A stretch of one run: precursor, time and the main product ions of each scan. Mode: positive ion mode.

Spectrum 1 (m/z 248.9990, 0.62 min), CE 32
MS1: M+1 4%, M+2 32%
53.9208 14
173.0306 40
190.9994 20
191.0080 13
191.0405 999
191.0809 27

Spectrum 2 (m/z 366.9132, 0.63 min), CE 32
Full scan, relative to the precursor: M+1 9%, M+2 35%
58.1201 114
100.9508 127
191.0412 999
340.7548 161

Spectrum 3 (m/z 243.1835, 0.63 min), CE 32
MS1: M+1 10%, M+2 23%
104.1071 999

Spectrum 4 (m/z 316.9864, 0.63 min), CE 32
66.1922 819
72.5664 881
122.8134 854
169.9877 872
191.0398 999

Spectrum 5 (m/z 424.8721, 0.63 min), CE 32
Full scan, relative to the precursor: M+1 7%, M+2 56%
59.6878 472
61.4404 499
99.2242 472
191.0401 999

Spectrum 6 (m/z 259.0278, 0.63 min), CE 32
60.0813 21
61.0841 14
86.0964 42
87.1002 64
104.1071 637
105.1107 999
125.0000 157
126.0034 58
167.0658 11
184.0735 57
185.0767 92

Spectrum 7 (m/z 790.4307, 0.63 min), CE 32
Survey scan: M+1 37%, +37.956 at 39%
61.7063 272
104.1074 999
221.0208 634
280.0929 667

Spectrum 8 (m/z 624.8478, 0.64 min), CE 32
104.1074 710
221.0185 770
280.0957 999
418.7438 611

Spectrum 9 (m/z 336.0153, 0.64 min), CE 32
86.0969 259
98.9845 581
104.1078 999
202.9795 678

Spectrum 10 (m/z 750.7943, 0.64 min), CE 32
90.0282 302
104.1073 999
221.0179 843
280.0914 953
302.7763 513
573.2144 332

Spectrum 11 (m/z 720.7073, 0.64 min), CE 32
104.1071 999
221.0195 491
280.0946 897
293.0001 363

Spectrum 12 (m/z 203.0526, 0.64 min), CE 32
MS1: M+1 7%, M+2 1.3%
203.0529 999

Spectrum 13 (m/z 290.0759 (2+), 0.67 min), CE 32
69.0332 16
73.0283 69
85.0284 54
97.0291 20
98.9760 22
101.0071 16
110.0132 29
119.0174 14
122.0118 16
125.0182 33
127.0384 17
131.0178 25
137.0182 16
140.0227 41
143.0172 57
145.0497 14
146.0233 75
152.0236 96
155.0285 79
158.9964 122
161.0289 91
161.1287 18
170.0354 92
170.9962 38
175.1178 14
177.0064 16
182.0334 159
182.5353 17
182.9957 26
191.0390 720
191.5417 71
200.0443 999
200.5462 102
201.0075 29
219.0176 86
231.0193 15

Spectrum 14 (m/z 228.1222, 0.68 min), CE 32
114.0665 999
115.0701 763
193.9811 154
210.9908 77
211.9929 177

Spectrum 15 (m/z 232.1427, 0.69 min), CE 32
118.0863 999
119.0894 979
174.1281 293
219.0293 195

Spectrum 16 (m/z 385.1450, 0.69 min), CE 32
96.7273 703
155.5339 727
173.0329 769
203.0531 999
229.0282 832

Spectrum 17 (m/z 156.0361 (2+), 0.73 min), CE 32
58.0373 31
73.0287 42
75.0101 67
84.0151 102
85.0286 75
94.0176 25
95.0612 61
96.0152 141
97.0292 44
98.9843 416
99.9899 25
101.0074 42
102.0153 106
103.0227 35
105.0205 44
108.0154 82
109.0233 79
110.0130 41
110.0716 999
110.0970 45
111.0205 170
111.0552 134
114.0680 24
115.0231 41
117.0206 73
119.0179 23
126.0262 79
127.0384 24
128.0699 32
131.0015 284
138.0256 24
138.0552 52
147.0304 31
149.0121 336
167.0232 26
191.0238 65

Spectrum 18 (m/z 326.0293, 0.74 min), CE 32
70.0653 286
137.8497 226
138.0508 307
205.9889 999
206.0344 194

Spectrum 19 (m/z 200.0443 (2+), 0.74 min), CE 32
50.6496 232
55.9344 333
69.0338 203
70.0291 305
70.0654 964
72.9373 521
74.0966 468
84.9599 846
90.9477 311
110.0716 273
135.7881 205
154.0188 598
156.0767 340
172.0290 977
182.0424 272
183.9129 919
190.0391 525
201.9239 381
218.0341 999
218.9446 261

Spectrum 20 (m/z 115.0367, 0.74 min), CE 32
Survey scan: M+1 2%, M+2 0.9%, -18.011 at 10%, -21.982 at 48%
70.0653 999

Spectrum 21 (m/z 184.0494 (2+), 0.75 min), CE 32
57.0338 671
69.0337 726
83.0492 69
93.0103 62
98.9754 241
102.0152 167
111.0205 193
111.0441 87
120.0259 89
123.0206 212
124.9911 136
129.0198 85
130.0274 60
132.0260 158
136.0286 215
138.0257 222
141.0302 59
143.0014 128
144.0260 98
145.0335 94
147.0311 196
153.0311 277
155.0018 107
158.9969 165
162.0363 274
166.0387 236
173.0119 67
175.0441 460
184.0489 711
193.0552 137
203.0228 600
221.0335 999
222.0365 63
239.0443 271
245.0334 87
263.0439 551

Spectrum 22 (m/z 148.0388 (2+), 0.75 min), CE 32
51.3665 42
56.9652 53
57.0337 196
57.0404 41
61.0802 43
69.0337 335
75.0097 166
84.0149 211
84.0445 917
84.0807 329
84.9591 56
85.0650 999
96.0151 166
102.0148 151
102.0554 476
102.0916 870
103.9393 52
109.0233 70
111.0212 242
117.0199 63
120.0253 63
120.0565 45
121.0282 175
125.1827 46
130.0290 86
130.0492 390
130.0856 69
131.0018 658
148.0388 480
167.0238 85
191.0217 212

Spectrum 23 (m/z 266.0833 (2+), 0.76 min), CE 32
57.0338 45
69.0337 46
123.0200 13
132.0252 12
136.0286 14
138.0256 17
145.0337 11
147.0312 20
153.0310 29
158.9973 10
162.0367 33
166.0392 39
175.0441 117
175.5461 13
184.0494 999
184.5512 114
185.0122 33
193.0548 222
193.5565 25
203.0230 48
221.0336 50
238.0083 60
263.0436 61
266.0836 22

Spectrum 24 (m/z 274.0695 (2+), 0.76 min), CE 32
57.0339 211
60.0444 46
69.0336 707
81.0338 75
85.0286 47
99.0439 94
121.0287 322
129.0548 274
150.0551 57
151.0387 74
161.0182 53
162.0361 68
166.0488 46
167.0342 231
172.0605 58
174.0278 65
174.9693 64
179.0338 95
183.0375 366
184.0508 106
192.0426 999
192.5417 134
196.0617 74
197.0449 181
214.0708 61
215.0549 48
218.9955 238
221.0321 61
228.0805 52
232.0829 49
237.0053 560
256.0860 52
261.0044 102
279.0163 489
383.0635 530
384.0641 60

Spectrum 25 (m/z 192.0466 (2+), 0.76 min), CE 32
57.0339 240
69.0335 246
83.9302 129
85.0286 96
90.9478 88
98.9760 89
102.9480 153
120.0261 109
127.9561 410
132.9594 95
133.9665 65
138.0265 70
141.9367 118
144.0251 78
144.9584 207
145.9668 728
146.0825 74
147.0319 85
149.9614 69
153.0320 125
158.9980 95
159.9462 368
162.0377 147
163.9771 319
164.9852 108
173.9626 84
177.9567 999
183.0427 127
192.0470 130
203.0225 132
218.9971 115
221.0339 293
237.0071 268
239.0456 104
263.0443 92
279.0181 139

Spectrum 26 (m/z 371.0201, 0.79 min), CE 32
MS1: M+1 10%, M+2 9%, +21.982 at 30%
70.0648 29
80.9452 184
98.9557 117
116.9661 265
123.9878 32
127.9822 53
130.9814 36
131.9535 35
132.0655 44
139.9823 113
141.9980 311
151.9825 31
153.9982 175
155.9773 42
156.0132 107
157.9923 47
165.0139 53
165.9972 34
168.0133 45
169.9934 29
179.0289 30
181.0096 49
181.0460 81
183.0240 127
195.0246 265
197.0385 47
197.0774 46
199.0557 166
207.0235 41
249.0348 279
267.0453 308
293.0245 635
311.0354 999
337.0146 830
355.0252 730
371.0177 128

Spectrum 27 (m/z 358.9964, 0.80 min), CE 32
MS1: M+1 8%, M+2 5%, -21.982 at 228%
88.0122 25
136.9331 48
151.9839 28
163.9801 118
177.9971 45
184.2014 27
193.9932 41
202.9900 30
205.0075 62
217.0062 62
219.0235 81
219.0639 39
245.0417 64
247.0174 103
250.9975 31
263.0471 198
271.0166 169
289.0280 390
302.2011 28
315.0074 999
333.0179 350
359.0017 342

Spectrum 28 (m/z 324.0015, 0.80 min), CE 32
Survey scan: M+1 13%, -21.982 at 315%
68.0479 46
107.0586 70
112.0513 44
112.9305 60
158.9591 73
181.9526 103
195.9680 52
196.9395 58
196.9972 52
198.9547 195
212.9716 126
220.9972 61
222.9551 85
238.0006 104
239.0112 71
251.9772 88
264.9874 999
280.0092 57
281.9909 69
282.9984 79
323.9993 421

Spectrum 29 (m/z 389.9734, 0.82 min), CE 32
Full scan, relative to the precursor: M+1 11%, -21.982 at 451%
132.0040 664
146.0190 329
244.0291 221
273.9641 488
278.7137 210
279.0047 426
291.9716 609
301.9924 490
304.9748 233
314.0665 208
321.9842 483
326.3294 264
345.9835 999
389.9735 761

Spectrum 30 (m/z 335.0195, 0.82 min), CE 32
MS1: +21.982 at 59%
70.0076 139
78.9499 299
96.9601 278
114.9710 663
140.0030 644
152.0031 197
181.0273 257
193.0302 667
197.0594 366
236.8770 239
247.0413 423
265.0507 672
291.0302 606
309.0375 999

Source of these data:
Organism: Homo sapiens
MS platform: Thermo Q Exactive HF-X Orbitrap
Preparation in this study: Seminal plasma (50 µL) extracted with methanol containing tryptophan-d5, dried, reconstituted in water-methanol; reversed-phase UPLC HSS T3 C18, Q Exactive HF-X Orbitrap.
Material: NIST SRM 1950 blood plasma
Run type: standard
Sample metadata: chromatography: Reversed phase; Acquity UPLC HSS T3 C18 (100 x 2.1mm, 1.8um)
Data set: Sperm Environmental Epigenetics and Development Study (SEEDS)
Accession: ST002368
